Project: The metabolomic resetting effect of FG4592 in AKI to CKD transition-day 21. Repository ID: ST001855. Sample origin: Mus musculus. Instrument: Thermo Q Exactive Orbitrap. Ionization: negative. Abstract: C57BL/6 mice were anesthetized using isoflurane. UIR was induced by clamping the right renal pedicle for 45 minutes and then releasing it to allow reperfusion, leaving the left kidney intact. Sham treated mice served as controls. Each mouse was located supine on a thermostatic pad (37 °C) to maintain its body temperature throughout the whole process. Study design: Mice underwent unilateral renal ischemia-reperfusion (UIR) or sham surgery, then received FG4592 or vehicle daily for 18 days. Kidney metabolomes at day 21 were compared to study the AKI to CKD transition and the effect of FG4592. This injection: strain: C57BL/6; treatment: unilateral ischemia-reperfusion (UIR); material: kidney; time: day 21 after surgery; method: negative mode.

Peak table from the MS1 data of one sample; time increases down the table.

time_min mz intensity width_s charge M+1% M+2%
7.90 393.133 2.6e4 2 - - -
7.90 268.156 5.1e5 4 1 17 -
7.90 420.152 2.9e4 2 - - -
7.90 419.122 2.8e4 4 - - -
7.90 255.160 2.4e4 10 - - -
7.92 187.006 3.3e5 5 1 8 -
7.92 355.111 2.0e5 4 1 17 44
7.92 135.970 1.8e5 68 - - -
7.92 190.897 1.1e5 6 - - -
7.92 409.093 6.2e4 3 - - -
7.92 436.112 5.2e4 3 - - -
7.92 277.123 4.3e4 4 - - -
7.92 331.152 2.9e4 4 - - -
7.92 116.070 4.9e5 7 - - -
7.92 382.130 2.3e5 4 1 12 -
7.92 213.025 1.1e5 55 - - -
7.92 506.244 8.7e4 4 - - -
7.92 192.894 6.7e4 6 - - -
7.92 319.134 5.4e4 4 - - -
7.92 168.988 5.1e4 7 - - -
7.92 309.102 5.1e4 8 - - -
7.92 373.116 3.4e4 3 - - -
7.92 241.073 2.9e4 4 - - -
7.96 159.055 3.1e4 7 - - -
7.96 194.066 2.6e4 42 - - -
7.98 136.998 1.7e5 86 - - -
7.98 313.120 1.4e5 7 1 17 -
7.98 293.017 2.4e4 4 - - -
7.98 253.018 8.3e4 5 - - -
7.99 207.012 5.2e4 4 - - -
7.99 488.160 2.5e4 3 - - -
8.00 182.009 5.2e4 7 - - -
8.00 252.010 5.0e4 4 - - -
8.01 164.071 4.5e5 53 - - -
8.01 137.023 3.1e5 14 - - -
8.02 364.141 6.1e4 4 1 34 -
8.03 242.988 2.6e4 6 - - -
8.04 226.874 5.7e5 5 - - -
8.04 228.871 5.6e5 5 - - -
8.04 230.868 1.8e5 5 - - -
